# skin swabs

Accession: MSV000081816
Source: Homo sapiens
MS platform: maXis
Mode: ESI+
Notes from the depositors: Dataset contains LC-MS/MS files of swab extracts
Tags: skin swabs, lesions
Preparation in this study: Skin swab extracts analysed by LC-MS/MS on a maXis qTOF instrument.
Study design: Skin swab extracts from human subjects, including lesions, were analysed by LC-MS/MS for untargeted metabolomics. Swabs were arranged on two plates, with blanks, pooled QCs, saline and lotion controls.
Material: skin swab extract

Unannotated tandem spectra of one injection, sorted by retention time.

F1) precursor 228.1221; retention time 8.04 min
| mz | Intensity |
| :--- | :--- |
| 135.115 | 209 |
| 138.969 | 156 |
| 228.122 | 999 |

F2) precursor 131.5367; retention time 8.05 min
| mz | Intensity |
| :--- | :--- |
| 86.098 | 244 |
| 100.007 | 247 |
| 102.038 | 89 |
| 103.945 | 266 |
| 111.022 | 199 |
| 121.967 | 999 |
| 121.989 | 149 |

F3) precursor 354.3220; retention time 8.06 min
| mz | Intensity |
| :--- | :--- |
| 85.046 | 44 |
| 89.042 | 53 |
| 99.063 | 87 |
| 101.041 | 54 |
| 113.078 | 54 |
| 114.080 | 54 |
| 117.075 | 57 |
| 165.097 | 49 |
| 179.111 | 57 |
| 219.175 | 58 |
| 295.357 | 49 |
| 298.244 | 42 |
| 313.291 | 116 |
| 314.294 | 117 |
| 331.304 | 463 |
| 332.304 | 140 |
| 336.311 | 100 |
| 354.317 | 999 |

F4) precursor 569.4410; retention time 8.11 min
| mz | Intensity |
| :--- | :--- |
| 89.062 | 289 |
| 90.977 | 224 |
| 133.087 | 289 |
| 135.083 | 392 |
| 174.132 | 205 |
| 191.108 | 349 |
| 205.144 | 171 |
| 228.118 | 296 |
| 251.173 | 190 |
| 261.221 | 999 |
| 293.198 | 199 |
| 319.267 | 417 |
| 320.279 | 286 |
| 431.320 | 271 |
| 480.206 | 271 |
| 522.456 | 174 |
| 566.618 | 320 |
| 567.353 | 184 |

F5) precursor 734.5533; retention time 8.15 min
| mz | Intensity |
| :--- | :--- |
| 103.076 | 168 |
| 113.132 | 149 |
| 117.086 | 147 |
| 187.128 | 147 |
| 291.228 | 156 |
| 296.268 | 145 |
| 375.273 | 162 |
| 393.048 | 206 |
| 405.253 | 210 |
| 505.035 | 132 |
| 643.700 | 135 |
| 708.456 | 135 |
| 713.698 | 124 |
| 731.477 | 130 |
| 731.507 | 202 |
| 731.964 | 143 |
| 732.536 | 252 |
| 734.542 | 999 |

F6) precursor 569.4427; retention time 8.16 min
| mz | Intensity |
| :--- | :--- |
| 99.119 | 115 |
| 115.077 | 116 |
| 175.115 | 128 |
| 175.134 | 161 |
| 193.121 | 250 |
| 193.142 | 122 |
| 228.121 | 162 |
| 251.171 | 122 |
| 261.221 | 999 |
| 262.228 | 275 |
| 299.744 | 123 |
| 319.262 | 646 |
| 320.266 | 190 |
| 371.234 | 103 |
| 526.287 | 113 |
| 566.633 | 175 |
| 567.382 | 122 |
| 569.447 | 188 |

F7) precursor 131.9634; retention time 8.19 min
| mz | Intensity |
| :--- | :--- |
| 104.962 | 224 |
| 117.961 | 144 |
| 121.965 | 999 |
| 122.105 | 111 |
| 122.870 | 39 |
| 131.961 | 324 |

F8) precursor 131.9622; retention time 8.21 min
| mz | Intensity |
| :--- | :--- |
| 90.975 | 106 |
| 103.956 | 498 |
| 121.967 | 999 |

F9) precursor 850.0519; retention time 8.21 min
| mz | Intensity |
| :--- | :--- |
| 101.073 | 115 |
| 159.139 | 109 |
| 173.122 | 99 |
| 221.136 | 103 |
| 227.928 | 115 |
| 289.203 | 120 |
| 298.808 | 103 |
| 320.734 | 125 |
| 341.023 | 122 |
| 371.247 | 199 |
| 446.123 | 118 |
| 554.010 | 100 |
| 675.975 | 151 |
| 807.997 | 999 |
| 808.993 | 224 |
| 811.900 | 130 |
| 847.564 | 115 |
| 850.046 | 175 |

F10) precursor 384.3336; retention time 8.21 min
| mz | Intensity |
| :--- | :--- |
| 171.104 | 484 |
| 183.870 | 999 |
| 228.109 | 804 |
| 229.102 | 609 |
| 307.709 | 140 |
| 311.176 | 749 |
| 321.304 | 601 |
| 339.339 | 820 |
| 341.165 | 281 |
| 345.216 | 632 |
| 345.291 | 437 |
| 368.393 | 570 |

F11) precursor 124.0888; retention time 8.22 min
| mz | Intensity |
| :--- | :--- |
| 123.090 | 50 |
| 123.116 | 24 |
| 123.965 | 159 |
| 124.037 | 17 |
| 124.088 | 999 |
| 124.119 | 18 |

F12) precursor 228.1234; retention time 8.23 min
| mz | Intensity |
| :--- | :--- |
| 137.962 | 80 |
| 150.100 | 32 |
| 211.127 | 121 |
| 228.123 | 999 |

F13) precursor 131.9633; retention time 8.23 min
| mz | Intensity |
| :--- | :--- |
| 116.969 | 103 |
| 117.957 | 223 |
| 121.968 | 999 |
| 131.960 | 338 |

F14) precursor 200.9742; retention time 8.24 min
| mz | Intensity |
| :--- | :--- |
| 177.955 | 56 |
| 179.996 | 353 |
| 182.965 | 999 |

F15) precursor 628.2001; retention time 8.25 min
| mz | Intensity |
| :--- | :--- |
| 223.066 | 484 |
| 225.052 | 91 |
| 264.089 | 101 |
| 266.999 | 398 |
| 281.055 | 193 |
| 285.009 | 99 |
| 297.082 | 184 |
| 299.063 | 249 |
| 300.066 | 87 |
| 355.072 | 812 |
| 356.068 | 392 |
| 357.065 | 136 |
| 371.101 | 999 |
| 372.102 | 392 |
| 373.102 | 233 |
| 445.120 | 342 |
| 577.122 | 98 |
| 626.437 | 189 |

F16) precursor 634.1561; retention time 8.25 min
| mz | Intensity |
| :--- | :--- |
| 117.037 | 93 |
| 207.015 | 131 |
| 223.075 | 83 |
| 226.041 | 96 |
| 259.214 | 106 |
| 269.190 | 79 |
| 282.062 | 103 |
| 287.193 | 78 |
| 288.006 | 92 |
| 289.169 | 88 |
| 315.222 | 87 |
| 354.986 | 94 |
| 357.065 | 135 |
| 358.067 | 68 |
| 372.107 | 93 |
| 374.113 | 169 |
| 427.058 | 89 |
| 634.151 | 999 |

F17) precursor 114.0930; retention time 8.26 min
| mz | Intensity |
| :--- | :--- |
| 113.053 | 151 |
| 113.072 | 194 |
| 114.092 | 999 |

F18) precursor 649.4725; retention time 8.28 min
| mz | Intensity |
| :--- | :--- |
| 101.060 | 733 |
| 101.097 | 367 |
| 113.071 | 325 |
| 127.075 | 445 |
| 177.128 | 600 |
| 271.145 | 582 |
| 283.188 | 380 |
| 299.182 | 325 |
| 401.230 | 316 |
| 425.329 | 367 |
| 497.303 | 399 |
| 497.908 | 284 |
| 576.384 | 408 |
| 619.916 | 390 |
| 623.382 | 312 |
| 646.492 | 999 |
| 646.980 | 307 |
| 647.487 | 376 |

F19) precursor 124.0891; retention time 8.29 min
| mz | Intensity |
| :--- | :--- |
| 105.952 | 43 |
| 106.950 | 22 |
| 124.087 | 999 |

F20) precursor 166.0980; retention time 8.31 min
| mz | Intensity |
| :--- | :--- |
| 107.050 | 185 |
| 110.855 | 49 |
| 124.088 | 98 |
| 166.097 | 999 |

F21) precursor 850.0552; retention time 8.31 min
| mz | Intensity |
| :--- | :--- |
| 173.152 | 223 |
| 179.026 | 185 |
| 234.025 | 176 |
| 343.224 | 169 |
| 381.778 | 216 |
| 501.005 | 212 |
| 504.674 | 230 |
| 524.940 | 189 |
| 543.959 | 210 |
| 563.962 | 171 |
| 623.080 | 273 |
| 656.037 | 230 |
| 675.981 | 307 |
| 724.455 | 185 |
| 794.517 | 244 |
| 807.990 | 999 |
| 815.501 | 203 |
| 850.043 | 442 |

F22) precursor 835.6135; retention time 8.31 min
| mz | Intensity |
| :--- | :--- |
| 228.120 | 93 |
| 258.809 | 76 |
| 449.306 | 93 |
| 483.323 | 69 |
| 533.863 | 98 |
| 549.328 | 69 |
| 551.289 | 63 |
| 554.385 | 82 |
| 570.451 | 72 |
| 599.432 | 78 |
| 638.137 | 66 |
| 666.502 | 101 |
| 767.473 | 110 |
| 807.995 | 89 |
| 831.291 | 91 |
| 833.584 | 89 |
| 833.614 | 75 |
| 835.616 | 999 |

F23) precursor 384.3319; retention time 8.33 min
| mz | Intensity |
| :--- | :--- |
| 101.073 | 180 |
| 144.118 | 129 |
| 175.929 | 30 |
| 228.126 | 277 |
| 258.813 | 94 |
| 285.261 | 30 |
| 309.174 | 138 |
| 338.362 | 76 |
| 382.339 | 59 |
| 384.328 | 999 |

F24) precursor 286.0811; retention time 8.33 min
| mz | Intensity |
| :--- | :--- |
| 80.951 | 177 |
| 161.821 | 80 |
| 207.079 | 49 |
| 210.149 | 158 |
| 222.071 | 133 |
| 228.122 | 999 |
| 229.117 | 250 |
| 284.252 | 133 |

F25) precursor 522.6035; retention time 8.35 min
| mz | Intensity |
| :--- | :--- |
| 83.063 | 16 |
| 87.076 | 11 |
| 128.107 | 13 |
| 130.089 | 17 |
| 173.149 | 16 |
| 228.123 | 17 |
| 257.137 | 13 |
| 268.297 | 13 |
| 270.323 | 24 |
| 274.921 | 16 |
| 287.078 | 11 |
| 298.346 | 28 |
| 299.351 | 13 |
| 318.776 | 10 |
| 403.074 | 10 |
| 509.399 | 12 |
| 520.579 | 42 |
| 522.598 | 999 |

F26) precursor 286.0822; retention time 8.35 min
| mz | Intensity |
| :--- | :--- |
| 80.946 | 149 |
| 111.135 | 216 |
| 149.126 | 45 |
| 228.071 | 184 |
| 228.122 | 999 |
| 229.115 | 70 |
| 238.807 | 45 |
| 246.041 | 127 |
| 261.901 | 209 |
| 269.256 | 179 |
| 269.296 | 142 |
| 283.930 | 45 |
| 284.289 | 231 |

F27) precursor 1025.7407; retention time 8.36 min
| mz | Intensity |
| :--- | :--- |
| 228.121 | 43 |
| 390.212 | 60 |
| 454.859 | 30 |
| 520.734 | 57 |
| 550.650 | 39 |
| 728.500 | 46 |
| 742.849 | 47 |
| 760.501 | 33 |
| 780.437 | 32 |
| 924.182 | 67 |
| 965.671 | 44 |
| 984.850 | 56 |
| 992.208 | 75 |
| 1021.785 | 53 |
| 1022.169 | 62 |
| 1023.718 | 89 |
| 1023.779 | 54 |
| 1025.731 | 999 |

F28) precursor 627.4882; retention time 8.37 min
| mz | Intensity |
| :--- | :--- |
| 117.090 | 103 |
| 136.086 | 91 |
| 158.124 | 79 |
| 175.131 | 142 |
| 193.121 | 208 |
| 225.043 | 124 |
| 228.112 | 82 |
| 233.177 | 117 |
| 261.221 | 999 |
| 262.225 | 218 |
| 281.051 | 137 |
| 309.203 | 178 |
| 311.103 | 83 |
| 319.263 | 608 |
| 319.396 | 82 |
| 320.265 | 160 |
| 625.394 | 88 |
| 627.485 | 429 |

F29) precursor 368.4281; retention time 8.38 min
| mz | Intensity |
| :--- | :--- |
| 141.081 | 147 |
| 165.042 | 104 |
| 191.033 | 101 |
| 206.895 | 117 |
| 224.023 | 142 |
| 229.127 | 246 |
| 269.075 | 34 |
| 277.047 | 181 |
| 286.891 | 91 |
| 293.055 | 78 |
| 322.164 | 71 |
| 329.242 | 134 |
| 338.883 | 21 |
| 350.099 | 123 |
| 366.384 | 121 |
| 368.424 | 999 |

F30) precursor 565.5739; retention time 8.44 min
| mz | Intensity |
| :--- | :--- |
| 117.093 | 73 |
| 136.049 | 105 |
| 203.165 | 97 |
| 262.211 | 67 |
| 281.292 | 178 |
| 282.277 | 999 |
| 299.308 | 228 |
| 309.322 | 180 |
| 310.308 | 683 |
| 311.319 | 220 |
| 314.010 | 66 |
| 325.143 | 72 |
| 327.340 | 133 |
| 328.335 | 76 |
| 333.241 | 72 |
| 410.267 | 113 |
| 416.231 | 74 |
| 520.148 | 65 |

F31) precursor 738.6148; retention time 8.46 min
| mz | Intensity |
| :--- | :--- |
| 145.124 | 999 |
| 146.127 | 43 |
| 217.181 | 60 |
| 233.173 | 49 |
| 289.236 | 468 |
| 290.242 | 79 |
| 361.292 | 72 |
| 433.352 | 235 |
| 434.380 | 54 |
| 505.405 | 102 |
| 506.425 | 53 |
| 577.448 | 56 |
| 721.579 | 379 |
| 722.571 | 137 |
| 722.623 | 43 |
| 723.606 | 76 |
| 735.535 | 47 |
| 738.606 | 589 |

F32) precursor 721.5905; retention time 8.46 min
| mz | Intensity |
| :--- | :--- |
| 101.098 | 135 |
| 118.060 | 119 |
| 145.123 | 999 |
| 162.120 | 91 |
| 177.164 | 92 |
| 217.175 | 212 |
| 229.221 | 98 |
| 289.234 | 175 |
| 337.268 | 87 |
| 360.239 | 91 |
| 361.297 | 92 |
| 404.996 | 98 |
| 434.349 | 117 |
| 438.229 | 96 |
| 532.366 | 99 |
| 558.879 | 128 |
| 604.410 | 86 |
| 719.018 | 86 |

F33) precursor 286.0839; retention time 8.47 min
| mz | Intensity |
| :--- | :--- |
| 111.950 | 90 |
| 197.131 | 96 |
| 226.074 | 75 |
| 228.121 | 999 |
| 229.124 | 60 |
| 284.190 | 107 |
| 284.335 | 70 |
| 286.083 | 110 |

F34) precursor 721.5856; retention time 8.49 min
| mz | Intensity |
| :--- | :--- |
| 145.122 | 999 |
| 146.126 | 151 |
| 147.004 | 166 |
| 228.118 | 229 |
| 266.172 | 164 |
| 274.190 | 175 |
| 348.353 | 229 |
| 355.257 | 158 |
| 429.276 | 146 |
| 462.691 | 140 |
| 546.865 | 195 |
| 561.383 | 142 |
| 584.371 | 144 |
| 649.464 | 164 |
| 691.943 | 175 |
| 718.311 | 155 |
| 718.589 | 140 |
| 719.538 | 153 |

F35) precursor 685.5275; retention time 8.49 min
| mz | Intensity |
| :--- | :--- |
| 117.091 | 227 |
| 184.128 | 140 |
| 193.126 | 287 |
| 232.070 | 143 |
| 233.188 | 126 |
| 235.165 | 211 |
| 253.177 | 265 |
| 261.221 | 999 |
| 262.220 | 123 |
| 275.184 | 135 |
| 286.210 | 133 |
| 309.228 | 136 |
| 319.266 | 296 |
| 418.256 | 132 |
| 430.097 | 173 |
| 603.433 | 133 |
| 627.429 | 115 |
| 667.447 | 167 |

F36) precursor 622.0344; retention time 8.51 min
| mz | Intensity |
| :--- | :--- |
| 89.061 | 51 |
| 125.137 | 45 |
| 228.122 | 80 |
| 257.113 | 53 |
| 270.919 | 54 |
| 273.213 | 59 |
| 300.961 | 51 |
| 332.996 | 47 |
| 349.261 | 46 |
| 351.956 | 45 |
| 393.975 | 48 |
| 477.982 | 51 |
| 478.003 | 52 |
| 540.005 | 235 |
| 605.599 | 52 |
| 618.899 | 62 |
| 619.420 | 69 |
| 622.027 | 999 |

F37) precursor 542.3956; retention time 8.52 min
| mz | Intensity |
| :--- | :--- |
| 81.030 | 330 |
| 115.116 | 311 |
| 173.155 | 999 |
| 173.209 | 333 |
| 174.159 | 358 |
| 214.156 | 612 |
| 227.031 | 330 |
| 231.194 | 308 |
| 233.168 | 390 |
| 243.175 | 290 |
| 267.139 | 444 |
| 287.210 | 311 |
| 291.211 | 387 |
| 307.248 | 415 |
| 337.113 | 297 |
| 347.273 | 777 |
| 348.289 | 276 |
| 538.589 | 319 |

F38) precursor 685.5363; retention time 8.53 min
| mz | Intensity |
| :--- | :--- |
| 115.072 | 54 |
| 116.082 | 66 |
| 175.134 | 65 |
| 191.150 | 51 |
| 196.870 | 67 |
| 231.251 | 44 |
| 261.223 | 999 |
| 262.221 | 203 |
| 263.233 | 59 |
| 301.252 | 84 |
| 303.257 | 51 |
| 309.204 | 100 |
| 319.263 | 517 |
| 320.266 | 115 |
| 371.258 | 54 |
| 377.313 | 49 |
| 398.072 | 49 |
| 683.098 | 48 |

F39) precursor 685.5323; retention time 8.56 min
| mz | Intensity |
| :--- | :--- |
| 85.103 | 92 |
| 147.079 | 77 |
| 163.111 | 176 |
| 193.120 | 104 |
| 207.130 | 80 |
| 252.169 | 80 |
| 261.220 | 999 |
| 262.224 | 315 |
| 292.230 | 68 |
| 301.251 | 73 |
| 319.264 | 346 |
| 320.267 | 194 |
| 411.247 | 76 |
| 424.226 | 81 |
| 435.339 | 68 |
| 493.390 | 145 |
| 536.341 | 80 |
| 685.527 | 310 |

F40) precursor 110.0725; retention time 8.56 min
| mz | Intensity |
| :--- | :--- |
| 82.933 | 227 |
| 93.051 | 254 |
| 110.071 | 999 |

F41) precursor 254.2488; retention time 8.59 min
| mz | Intensity |
| :--- | :--- |
| 85.104 | 225 |
| 212.237 | 409 |
| 254.248 | 999 |

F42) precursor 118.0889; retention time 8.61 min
| mz | Intensity |
| :--- | :--- |
| 90.939 | 170 |
| 118.087 | 999 |

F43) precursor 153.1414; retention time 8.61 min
| mz | Intensity |
| :--- | :--- |
| 125.077 | 252 |
| 153.139 | 999 |

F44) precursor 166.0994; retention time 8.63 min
| mz | Intensity |
| :--- | :--- |
| 80.948 | 187 |
| 166.097 | 999 |

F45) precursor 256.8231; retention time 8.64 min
| mz | Intensity |
| :--- | :--- |
| 175.099 | 804 |
| 255.136 | 659 |
| 255.264 | 999 |

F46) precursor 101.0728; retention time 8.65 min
| mz | Intensity |
| :--- | :--- |
| 100.086 | 345 |
| 101.071 | 999 |
| 101.108 | 258 |

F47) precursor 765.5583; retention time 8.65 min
| mz | Intensity |
| :--- | :--- |
| 97.068 | 505 |
| 115.081 | 494 |
| 115.111 | 457 |
| 117.090 | 641 |
| 118.105 | 431 |
| 158.123 | 426 |
| 173.153 | 820 |
| 272.150 | 804 |
| 289.193 | 515 |
| 387.229 | 500 |
| 429.197 | 515 |
| 483.348 | 473 |
| 582.449 | 426 |
| 602.513 | 431 |
| 680.461 | 526 |
| 707.185 | 462 |
| 762.569 | 999 |
| 763.583 | 657 |

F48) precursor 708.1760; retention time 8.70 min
| mz | Intensity |
| :--- | :--- |
| 101.057 | 100 |
| 207.032 | 53 |
| 223.063 | 57 |
| 228.121 | 53 |
| 270.002 | 48 |
| 343.018 | 87 |
| 355.069 | 55 |
| 356.070 | 76 |
| 357.067 | 93 |
| 373.103 | 118 |
| 374.105 | 76 |
| 446.121 | 116 |
| 447.117 | 48 |
| 448.113 | 56 |
| 676.589 | 50 |
| 706.209 | 53 |
| 706.487 | 55 |
| 708.170 | 999 |

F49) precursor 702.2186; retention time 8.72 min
| mz | Intensity |
| :--- | :--- |
| 223.060 | 225 |
| 267.002 | 181 |
| 281.050 | 265 |
| 282.058 | 181 |
| 297.077 | 259 |
| 299.063 | 214 |
| 300.071 | 197 |
| 341.018 | 330 |
| 355.071 | 944 |
| 356.076 | 236 |
| 359.027 | 204 |
| 371.102 | 999 |
| 372.099 | 293 |
| 373.095 | 189 |
| 429.088 | 281 |
| 430.085 | 285 |
| 445.118 | 679 |
| 446.120 | 207 |

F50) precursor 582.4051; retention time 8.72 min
| mz | Intensity |
| :--- | :--- |
| 115.110 | 37 |
| 173.150 | 36 |
| 174.152 | 33 |
| 195.004 | 44 |
| 209.086 | 58 |
| 220.874 | 30 |
| 228.122 | 70 |
| 231.200 | 40 |
| 247.022 | 51 |
| 376.979 | 31 |
| 441.294 | 30 |
| 539.556 | 33 |
| 565.556 | 32 |
| 578.653 | 30 |
| 579.657 | 116 |
| 579.922 | 34 |
| 580.458 | 30 |
| 582.402 | 999 |

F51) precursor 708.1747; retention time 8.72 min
| mz | Intensity |
| :--- | :--- |
| 101.095 | 142 |
| 135.098 | 97 |
| 145.091 | 95 |
| 168.098 | 101 |
| 228.124 | 137 |
| 240.234 | 104 |
| 249.213 | 103 |
| 283.041 | 120 |
| 344.013 | 102 |
| 361.026 | 108 |
| 372.110 | 128 |
| 373.098 | 199 |
| 377.180 | 101 |
| 447.113 | 168 |
| 460.774 | 99 |
| 705.459 | 101 |
| 706.486 | 443 |
| 708.171 | 999 |

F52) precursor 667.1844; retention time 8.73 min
| mz | Intensity |
| :--- | :--- |
| 248.065 | 332 |
| 303.012 | 286 |
| 307.180 | 311 |
| 326.954 | 321 |
| 341.008 | 685 |
| 355.076 | 759 |
| 356.077 | 413 |
| 359.034 | 879 |
| 361.039 | 367 |
| 429.091 | 999 |
| 431.127 | 357 |
| 483.318 | 297 |
| 582.420 | 282 |
| 602.036 | 385 |
| 622.043 | 335 |
| 643.597 | 314 |
| 649.510 | 318 |
| 664.093 | 417 |

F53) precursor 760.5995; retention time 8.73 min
| mz | Intensity |
| :--- | :--- |
| 115.111 | 212 |
| 173.154 | 171 |
| 193.128 | 199 |
| 219.168 | 178 |
| 261.218 | 754 |
| 262.222 | 175 |
| 273.240 | 215 |
| 321.271 | 206 |
| 339.181 | 223 |
| 355.070 | 167 |
| 366.208 | 245 |
| 367.270 | 173 |
| 408.307 | 189 |
| 658.520 | 197 |
| 743.559 | 180 |
| 757.502 | 334 |
| 758.185 | 232 |
| 760.594 | 999 |

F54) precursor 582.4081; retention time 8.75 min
| mz | Intensity |
| :--- | :--- |
| 173.155 | 45 |
| 180.978 | 50 |
| 196.876 | 51 |
| 213.102 | 38 |
| 225.878 | 49 |
| 228.119 | 68 |
| 242.853 | 60 |
| 243.238 | 56 |
| 282.274 | 77 |
| 298.124 | 49 |
| 299.302 | 43 |
| 329.191 | 47 |
| 411.961 | 38 |
| 414.270 | 45 |
| 539.362 | 38 |
| 579.653 | 98 |
| 579.700 | 38 |
| 582.402 | 999 |

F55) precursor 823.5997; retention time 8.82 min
| mz | Intensity |
| :--- | :--- |
| 141.135 | 53 |
| 174.017 | 53 |
| 194.124 | 49 |
| 244.168 | 74 |
| 353.048 | 63 |
| 502.291 | 50 |
| 559.509 | 61 |
| 560.533 | 66 |
| 713.964 | 53 |
| 763.475 | 64 |
| 767.496 | 49 |
| 768.169 | 59 |
| 820.617 | 98 |
| 820.667 | 71 |
| 821.570 | 92 |
| 821.609 | 58 |
| 822.001 | 54 |
| 823.587 | 999 |

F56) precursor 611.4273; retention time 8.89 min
| mz | Intensity |
| :--- | :--- |
| 107.970 | 24 |
| 194.101 | 28 |
| 227.212 | 31 |
| 228.125 | 52 |
| 232.024 | 30 |
| 243.181 | 40 |
| 257.134 | 23 |
| 310.317 | 21 |
| 387.235 | 26 |
| 405.285 | 24 |
| 485.328 | 31 |
| 543.549 | 22 |
| 552.412 | 23 |
| 561.389 | 29 |
| 565.519 | 26 |
| 600.945 | 25 |
| 609.341 | 37 |
| 611.428 | 999 |

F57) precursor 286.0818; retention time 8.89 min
| mz | Intensity |
| :--- | :--- |
| 165.164 | 222 |
| 226.097 | 411 |
| 228.119 | 999 |
| 229.127 | 413 |
| 284.301 | 186 |
| 286.084 | 519 |

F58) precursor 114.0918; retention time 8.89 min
| mz | Intensity |
| :--- | :--- |
| 113.035 | 142 |
| 114.093 | 999 |

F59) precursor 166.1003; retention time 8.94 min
| mz | Intensity |
| :--- | :--- |
| 105.045 | 256 |
| 166.099 | 999 |

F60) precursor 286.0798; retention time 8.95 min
| mz | Intensity |
| :--- | :--- |
| 141.977 | 36 |
| 169.122 | 201 |
| 228.085 | 109 |
| 228.121 | 999 |
| 229.129 | 211 |
| 284.347 | 130 |

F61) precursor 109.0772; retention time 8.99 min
| mz | Intensity |
| :--- | :--- |
| 109.076 | 999 |

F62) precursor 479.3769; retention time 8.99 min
| mz | Intensity |
| :--- | :--- |
| 98.987 | 226 |
| 206.142 | 206 |
| 225.881 | 80 |
| 228.121 | 999 |
| 228.282 | 130 |
| 278.100 | 103 |
| 285.279 | 173 |
| 309.817 | 115 |
| 311.218 | 128 |
| 319.042 | 228 |
| 363.174 | 125 |
| 364.990 | 228 |
| 395.186 | 223 |
| 395.993 | 143 |
| 420.145 | 108 |
| 421.227 | 143 |
| 443.374 | 118 |
| 477.247 | 133 |

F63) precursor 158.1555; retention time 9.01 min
| mz | Intensity |
| :--- | :--- |
| 145.974 | 117 |
| 158.155 | 999 |

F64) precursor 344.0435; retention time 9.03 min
| mz | Intensity |
| :--- | :--- |
| 82.082 | 40 |
| 183.062 | 142 |
| 228.120 | 999 |
| 301.145 | 230 |
| 311.070 | 131 |
| 322.788 | 91 |
| 342.266 | 131 |

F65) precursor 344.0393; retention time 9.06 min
| mz | Intensity |
| :--- | :--- |
| 82.946 | 204 |
| 114.092 | 140 |
| 140.905 | 121 |
| 156.140 | 176 |
| 228.118 | 999 |
| 233.972 | 148 |
| 245.112 | 153 |
| 279.160 | 134 |

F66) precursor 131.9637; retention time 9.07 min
| mz | Intensity |
| :--- | :--- |
| 121.968 | 999 |

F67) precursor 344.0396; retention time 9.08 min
| mz | Intensity |
| :--- | :--- |
| 139.114 | 118 |
| 211.116 | 101 |
| 219.029 | 122 |
| 228.121 | 999 |
| 229.123 | 111 |
| 247.240 | 109 |

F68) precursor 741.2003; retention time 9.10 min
| mz | Intensity |
| :--- | :--- |
| 221.081 | 226 |
| 225.044 | 189 |
| 239.096 | 420 |
| 281.053 | 961 |
| 282.053 | 200 |
| 283.050 | 169 |
| 299.060 | 999 |
| 300.066 | 264 |
| 301.058 | 234 |
| 341.020 | 360 |
| 355.070 | 391 |
| 415.034 | 200 |
| 429.093 | 786 |
| 430.086 | 247 |
| 431.087 | 207 |
| 503.109 | 819 |
| 504.113 | 366 |
| 505.101 | 342 |

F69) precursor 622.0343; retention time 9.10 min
| mz | Intensity |
| :--- | :--- |
| 115.115 | 93 |
| 117.095 | 50 |
| 160.138 | 47 |
| 168.011 | 59 |
| 224.986 | 59 |
| 228.122 | 62 |
| 250.914 | 51 |
| 254.918 | 66 |
| 269.938 | 72 |
| 289.234 | 54 |
| 289.935 | 49 |
| 349.965 | 51 |
| 415.238 | 52 |
| 455.999 | 103 |
| 540.006 | 85 |
| 562.591 | 50 |
| 619.437 | 72 |
| 622.032 | 999 |

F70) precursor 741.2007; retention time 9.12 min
| mz | Intensity |
| :--- | :--- |
| 149.048 | 199 |
| 239.092 | 290 |
| 281.054 | 414 |
| 282.047 | 181 |
| 285.013 | 233 |
| 299.064 | 999 |
| 300.057 | 243 |
| 301.062 | 433 |
| 326.965 | 450 |
| 355.077 | 412 |
| 356.072 | 208 |
| 359.026 | 535 |
| 360.027 | 235 |
| 429.086 | 926 |
| 430.102 | 202 |
| 503.107 | 744 |
| 504.108 | 597 |
| 505.109 | 787 |

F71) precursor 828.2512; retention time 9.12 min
| mz | Intensity |
| :--- | :--- |
| 117.092 | 767 |
| 300.012 | 527 |
| 326.143 | 671 |
| 435.905 | 775 |
| 456.376 | 695 |
| 503.295 | 568 |
| 505.343 | 727 |
| 505.386 | 544 |
| 554.364 | 512 |
| 559.514 | 687 |
| 561.351 | 607 |
| 563.387 | 647 |
| 585.108 | 536 |
| 640.107 | 639 |
| 679.453 | 999 |
| 742.497 | 775 |
| 796.559 | 711 |
| 826.617 | 999 |

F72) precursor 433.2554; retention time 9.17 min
| mz | Intensity |
| :--- | :--- |
| 134.974 | 26 |
| 181.050 | 72 |
| 207.016 | 58 |
| 227.030 | 90 |
| 228.121 | 999 |
| 229.122 | 131 |
| 230.932 | 104 |
| 273.093 | 72 |
| 368.208 | 123 |
| 371.100 | 71 |
| 433.255 | 66 |

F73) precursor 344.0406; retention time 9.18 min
| mz | Intensity |
| :--- | :--- |
| 228.121 | 999 |
| 229.124 | 313 |
| 245.854 | 178 |
| 342.225 | 190 |
| 342.272 | 211 |
| 342.302 | 218 |

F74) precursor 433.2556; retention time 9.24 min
| mz | Intensity |
| :--- | :--- |
| 104.143 | 21 |
| 228.123 | 999 |
| 228.803 | 21 |
| 229.126 | 215 |
| 336.289 | 20 |
| 352.202 | 20 |
| 396.994 | 50 |
| 403.888 | 30 |
| 413.189 | 58 |
| 415.260 | 74 |
| 431.319 | 205 |
